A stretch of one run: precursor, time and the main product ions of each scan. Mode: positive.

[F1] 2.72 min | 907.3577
m/z:
63.961 215.105 333.131 371.146 385.163 389.156 403.173 447.162 448.164 465.173 466.177
Height:
74 21 64 31 64 32 30 280 31 999 114

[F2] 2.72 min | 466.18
m/z:
59.050 63.928 114.091 185.043 206.056 215.104 253.121 297.110 323.162 327.157 333.130 334.134 341.170 342.174 353.134 354.137 357.129 371.146 372.151 385.163 386.165 389.156 403.174 419.167 420.170 447.163 448.166 466.176
Height:
38 536 52 50 62 179 71 47 36 50 410 72 45 38 78 42 51 58 52 309 156 47 133 121 66 999 521 690

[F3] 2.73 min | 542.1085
m/z:
55.935 72.938 147.080 150.951 153.841 180.114 193.085 224.948 329.393 333.040
Height:
595 537 503 665 430 527 636 999 510 701

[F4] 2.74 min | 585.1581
m/z:
83.012 121.100 153.018 183.793 244.087 348.814 371.145 383.110 384.114 415.136 416.139 433.144 550.064 559.071 585.158
Height:
20 25 184 21 21 21 229 417 35 999 53 141 22 24 744

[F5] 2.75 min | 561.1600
m/z:
93.070 95.049 97.065 105.070 109.065 121.065 123.008 125.060 137.060 145.065 147.081 152.010 153.018 157.101 161.060 171.080 173.060 175.075 185.096 193.086 195.117 209.096 213.091 223.112 227.107 231.101 251.107 279.102
Height:
280 459 403 305 310 452 320 299 420 420 999 300 943 420 315 382 434 298 733 482 323 370 540 420 316 350 519 335

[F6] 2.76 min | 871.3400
m/z:
153.018 447.162 448.166
Height:
248 999 100

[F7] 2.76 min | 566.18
m/z:
137.059 147.080 153.018 154.021 155.023 156.026
Height:
20 41 999 418 262 21

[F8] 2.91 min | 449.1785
m/z:
59.050 96.982 114.091 151.036 198.968 215.104 241.994 247.080 355.151 373.162 377.176 387.176 405.186 417.880 431.167 449.178
Height:
30 35 52 31 32 39 29 29 133 47 32 125 150 34 60 999

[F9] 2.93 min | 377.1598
m/z:
59.050 81.070 85.065 91.054 95.050 109.065 111.044 127.075 135.044 137.060 145.065 155.070 163.075 173.059 175.076 177.091 191.070 203.070 205.086 217.086 221.081 223.096 225.128 235.093 253.122 281.117 341.136 359.149
Height:
84 217 92 100 272 841 120 186 139 694 161 999 135 109 82 197 320 185 732 97 153 680 81 83 162 89 84 190

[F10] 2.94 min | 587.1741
m/z:
129.874 153.018 160.050 163.037 192.003 193.122 215.104 241.083 242.092 243.097 268.071 297.107 297.146 323.126 333.056 337.138 341.136 355.151 367.115 373.164 381.129 387.219 399.141 417.152 418.154 525.170 573.036 587.171
Height:
37 42 39 77 245 285 622 53 288 45 82 41 136 137 209 51 302 345 170 47 61 41 197 999 57 51 41 446

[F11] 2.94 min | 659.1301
m/z:
79.022 123.081 153.018 169.103 173.096 175.111 179.107 191.106 193.123 203.106 206.938 214.099 215.106 224.948 225.956 241.951 242.958 273.993 277.951 329.982 338.994 356.970 374.980 382.983 395.023 399.053 452.018 465.025
Height:
194 72 82 71 103 76 206 73 418 82 85 91 77 999 112 946 374 73 303 107 73 459 181 91 72 91 105 110

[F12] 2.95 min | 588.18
m/z:
153.019 159.093 163.036 192.003 193.122 197.002 212.997 215.104 216.108 242.091 243.097 268.070 297.146 333.058 334.062 337.143 341.135 342.141 343.073 355.150 356.152 367.116 399.141 417.151 418.155 451.098 465.109 588.173
Height:
56 48 88 266 238 53 538 621 60 513 57 54 59 243 50 72 196 60 58 312 82 75 262 999 335 58 50 230

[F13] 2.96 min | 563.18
m/z:
61.925 81.070 125.024 125.060 137.060 153.018 159.983 163.075 179.106 189.031 191.069 191.106 194.107 197.096 205.085 211.112 213.091 219.100 225.127 229.124 271.133 281.117 308.130 550.301
Height:
29 37 72 41 84 999 34 37 414 35 35 150 41 35 77 51 39 45 39 56 46 60 42 38

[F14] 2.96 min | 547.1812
m/z:
81.070 91.055 95.049 109.065 111.044 127.076 135.044 137.060 145.064 147.080 151.075 153.018 155.070 159.081 163.076 173.059 177.091 179.071 179.106 191.070 191.106 203.070 205.086 217.086 221.080 223.096 253.123 359.148
Height:
93 47 82 326 51 77 50 309 64 69 44 999 459 45 65 52 107 46 153 146 47 77 326 50 54 346 57 89

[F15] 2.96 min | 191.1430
m/z:
61.011 67.055 71.050 81.070 85.065 93.070 95.049 95.086 105.070 105.963 107.086 109.065 109.101 119.086 121.065 121.101 123.080 131.086 133.101 135.080 145.101 147.117 149.096 149.132 150.951 158.109 173.132 191.143
Height:
94 119 176 83 87 98 125 132 142 80 422 217 806 79 87 374 175 379 265 683 135 183 146 130 68 67 532 999

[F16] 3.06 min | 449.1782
m/z:
51.898 64.043 64.047 76.033 215.105 268.152 355.149 387.177 449.178
Height:
25 234 172 25 95 25 110 28 999

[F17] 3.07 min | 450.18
m/z:
79.021 84.911 110.114 215.104 355.153 387.178 431.168 443.804 450.180
Height:
75 84 73 159 150 92 104 85 999

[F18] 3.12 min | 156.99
m/z:
53.940 61.011 63.003 72.938 74.938 78.997 92.948 97.008 106.992 110.071 113.964 114.964 115.964 116.005 125.002 126.955 133.950 133.974 144.966 151.960
Height:
70 64 20 29 220 170 76 299 851 44 34 30 733 64 999 92 43 136 23 22

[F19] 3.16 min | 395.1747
m/z:
98.097 99.100 182.154 311.116 312.120
Height:
999 33 166 535 37

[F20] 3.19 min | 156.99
m/z:
53.940 61.011 63.003 72.938 74.938 78.997 92.948 97.008 106.992 110.072 113.964 114.965 115.964 116.005 125.002 126.955 133.950 133.974 144.966
Height:
72 70 24 41 213 160 72 315 850 42 41 32 715 56 999 106 54 124 28

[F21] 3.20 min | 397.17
m/z:
96.081 98.097 99.100 114.091 182.154 183.157 311.117 312.119 313.114
Height:
27 999 278 40 110 71 111 311 158

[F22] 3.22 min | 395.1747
m/z:
57.070 96.081 98.097 99.100 182.154 294.089 311.117 312.120 395.174
Height:
23 25 999 29 165 25 536 34 30

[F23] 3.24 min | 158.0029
m/z:
55.935 63.003 72.938 74.938 78.997 88.969 90.948 97.008 106.992 107.951 114.972 115.964 116.005 117.960 125.002 128.951 130.008 135.945 146.961 153.956 158.002
Height:
199 20 30 46 196 28 38 296 974 40 27 115 29 41 999 228 21 119 62 38 22

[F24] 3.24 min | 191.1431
m/z:
61.011 67.055 69.070 71.050 81.070 85.065 91.055 93.070 95.086 97.065 105.070 105.963 107.086 109.101 119.085 121.065 121.101 123.080 131.085 133.101 135.081 145.101 147.117 149.132 150.951 158.109 173.132 191.143
Height:
202 123 97 419 121 272 145 163 121 120 241 308 999 917 161 130 734 200 449 504 214 188 358 186 232 114 685 907

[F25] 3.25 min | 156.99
m/z:
53.940 61.011 72.938 74.938 78.997 92.948 97.008 106.992 110.072 113.964 114.966 115.964 116.005 125.002 126.955 133.950 133.974 144.966
Height:
64 68 31 230 157 70 326 905 38 37 22 712 66 999 85 40 112 22

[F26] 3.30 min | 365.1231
m/z:
67.055 79.022 175.111 219.029 233.043 243.896 245.048 248.031 263.054
Height:
82 48 50 58 156 39 50 512 999

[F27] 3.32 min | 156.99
m/z:
53.940 61.011 63.003 72.938 74.938 78.997 92.948 97.008 106.992 110.071 113.964 114.967 115.964 116.005 125.003 126.955 133.950 133.975 144.966 151.960
Height:
67 63 23 37 260 161 80 321 869 35 40 28 838 62 999 97 48 144 26 22

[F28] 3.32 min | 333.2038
m/z:
58.926 295.079 315.192 333.203
Height:
35 36 43 999

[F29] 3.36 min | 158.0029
m/z:
55.935 72.938 74.938 78.997 88.969 90.948 97.008 106.992 107.950 114.972 115.964 116.005 117.959 125.002 128.951 130.008 135.945 146.961 153.956 158.002
Height:
188 32 44 193 30 39 320 979 39 31 126 29 47 999 230 22 115 61 36 23

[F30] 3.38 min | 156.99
m/z:
53.940 61.011 65.029 72.938 74.938 78.997 92.948 97.008 106.992 110.071 113.964 114.965 115.964 116.005 125.002 126.955 133.950 133.975 144.966
Height:
61 48 23 43 246 174 86 317 876 27 39 23 754 45 999 89 52 132 31

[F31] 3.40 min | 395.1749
m/z:
96.081 98.097 182.154 311.117 395.174
Height:
37 999 176 516 34

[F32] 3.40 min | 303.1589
m/z:
69.070 95.086 97.065 109.101 133.101 137.096 151.039 151.075 151.112 159.080 161.096 175.075 177.055 177.091 179.106 187.075 191.070 201.091 208.883 217.085 226.892 239.143 243.138 256.900 257.154 267.136 285.147 303.159
Height:
39 60 156 337 36 191 999 122 332 334 34 36 65 257 202 46 290 105 61 110 45 50 48 43 42 40 61 997

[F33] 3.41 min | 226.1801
m/z:
55.055 57.071 64.975 67.055 69.070 71.086 79.055 81.070 83.086 93.070 95.086 97.065 97.101 100.076 107.086 109.102 110.097 111.081 114.091 121.101 124.112 131.085 138.128 163.148 166.008 180.174 181.159 226.180
Height:
250 241 187 214 353 126 133 683 756 259 630 189 528 181 436 128 119 179 145 385 193 107 109 589 117 999 166 320

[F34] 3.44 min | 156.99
m/z:
53.940 61.011 72.938 73.938 74.938 78.997 86.973 92.948 97.008 106.992 110.072 113.964 114.965 115.964 116.005 125.002 126.955 130.008 133.950 133.974 144.966
Height:
66 46 46 27 289 175 20 89 331 885 33 41 35 911 42 999 90 21 50 156 23

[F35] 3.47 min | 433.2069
m/z:
55.055 83.050 83.086 101.060 111.044 113.060 127.075 129.055 155.070 156.073 173.081 217.107
Height:
74 100 28 32 221 23 68 40 999 45 225 83

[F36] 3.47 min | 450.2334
m/z:
83.050 83.086 111.044 127.075 155.070 156.074 173.081 217.107 389.182 433.205
Height:
37 20 137 24 999 36 225 137 36 24

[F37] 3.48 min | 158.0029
m/z:
55.935 63.944 72.938 74.938 78.998 88.969 90.948 97.008 106.992 107.951 114.972 115.964 116.005 117.960 125.003 128.951 135.945 146.961 153.956
Height:
185 29 29 41 202 27 39 285 999 34 26 115 22 48 942 214 105 51 31

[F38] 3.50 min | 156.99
m/z:
53.940 61.011 64.886 72.938 74.938 78.998 92.948 97.008 106.992 110.072 113.964 114.966 115.964 116.005 116.972 125.003 126.955 133.950 133.975 144.966 148.018
Height:
59 53 22 39 280 166 82 333 861 42 53 39 940 48 22 999 93 34 179 26 21

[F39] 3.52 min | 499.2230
m/z:
176.070 181.004 188.071 200.070 201.074 202.086 226.085 228.102 240.102 242.117 252.102 254.117 255.123 258.112 306.148 308.014 427.163
Height:
159 26 360 999 46 32 30 48 193 126 775 201 36 461 166 31 148

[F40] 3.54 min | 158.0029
m/z:
55.935 72.938 74.938 78.997 88.969 90.948 97.008 106.992 107.951 114.972 115.964 116.005 117.960 125.002 128.951 133.974 135.945 146.961 153.956
Height:
159 31 42 204 27 38 303 999 33 24 110 21 46 948 208 21 110 55 32

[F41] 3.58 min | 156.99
m/z:
53.940 61.011 72.938 74.938 78.997 92.948 97.008 106.992 110.071 113.964 114.966 115.964 116.005 125.002 126.955 133.950 133.974 144.965
Height:
65 42 41 262 169 89 324 840 34 33 22 852 34 999 77 36 162 21

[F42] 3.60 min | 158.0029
m/z:
55.935 72.938 74.938 78.997 88.969 90.948 97.008 106.992 107.951 114.972 115.964 116.005 117.960 125.003 128.951 130.008 133.974 135.945 146.961 153.956 158.003
Height:
166 27 52 205 26 37 315 999 33 27 135 22 56 963 209 21 22 106 56 31 24

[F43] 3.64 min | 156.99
m/z:
53.940 61.011 63.003 65.027 72.938 74.938 78.997 92.948 97.008 105.955 106.992 110.071 113.964 114.966 115.964 116.005 125.002 126.955 133.950 133.974 144.966
Height:
59 38 21 25 41 285 147 89 332 20 902 43 41 25 945 43 999 87 38 171 30

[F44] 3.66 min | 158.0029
m/z:
55.935 63.003 72.938 74.938 78.997 88.969 90.948 97.008 106.992 107.951 114.972 115.964 117.935 117.960 125.003 128.951 130.008 133.975 135.945 146.961 153.956 158.003
Height:
173 26 26 51 202 30 37 290 999 38 32 135 21 61 961 227 24 26 99 61 33 22

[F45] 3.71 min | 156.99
m/z:
53.940 61.011 65.026 72.938 73.938 74.938 78.998 92.949 97.008 106.992 110.072 113.964 114.965 115.964 116.005 116.972 125.003 126.956 133.951 133.975 144.966
Height:
53 41 20 44 23 318 170 107 287 822 40 42 29 999 25 21 895 74 31 176 24

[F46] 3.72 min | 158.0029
m/z:
55.935 63.003 72.938 74.938 78.997 88.969 90.948 97.008 106.992 107.951 114.972 115.964 117.935 117.960 125.003 128.951 135.945 146.961 153.956 158.003
Height:
156 22 28 45 195 27 33 278 999 32 28 136 21 51 896 199 99 51 30 21

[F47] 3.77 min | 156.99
m/z:
53.940 61.011 72.938 74.938 78.997 92.948 97.008 106.992 110.071 113.964 114.966 115.964 116.005 116.972 125.003 126.955 130.008 133.034 133.950 133.974 144.966 148.018
Height:
54 40 49 322 177 107 295 822 40 50 32 999 28 22 949 79 25 22 37 173 23 20

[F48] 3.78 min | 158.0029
m/z:
55.935 72.938 74.938 76.934 78.997 88.969 90.948 97.008 106.992 107.951 114.972 115.964 117.960 125.003 128.951 130.008 135.945 146.961 153.956 158.003
Height:
158 29 59 20 192 27 33 295 999 35 28 142 55 936 192 21 97 45 29 22

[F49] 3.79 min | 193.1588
m/z:
69.070 71.050 79.055 81.070 83.086 91.054 93.070 95.086 105.070 107.086 107.960 109.065 109.102 111.081 119.086 121.101 123.080 123.117 133.101 135.044 135.117 136.120 137.012 137.096 147.117 163.027 175.148 193.158
Height:
55 114 80 149 60 45 176 133 173 656 72 46 92 190 306 79 87 89 400 85 999 48 68 170 71 47 646 612

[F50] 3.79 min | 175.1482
m/z:
55.055 69.070 81.070 91.055 93.070 95.086 105.070 106.992 107.086 119.086 120.089 121.101 125.002 131.085 133.101 133.929 134.105 134.955 145.101 147.117 150.951 151.940 152.965 160.125 175.148
Height:
38 74 162 55 64 125 182 48 82 589 21 14 51 27 664 33 30 27 22 134 25 41 26 31 999

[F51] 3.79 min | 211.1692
m/z:
53.003 68.905 69.070 71.050 79.055 81.070 93.070 95.086 96.118 105.070 107.086 119.086 121.101 123.118 125.096 127.076 133.102 135.117 137.096 147.117 153.127 170.916 175.148 187.916 188.925 193.159 205.926
Height:
34 25 45 488 61 182 66 129 32 350 999 130 38 32 66 36 131 326 43 33 42 47 223 63 153 56 49

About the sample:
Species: Euphorbiaceae
Mass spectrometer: Q-Exactive Plus
Preparation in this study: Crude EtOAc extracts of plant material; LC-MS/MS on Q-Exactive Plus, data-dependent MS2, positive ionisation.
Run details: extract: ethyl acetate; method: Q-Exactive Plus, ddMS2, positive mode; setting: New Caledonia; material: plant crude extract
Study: New Caledonian Euphorbiaceae part2
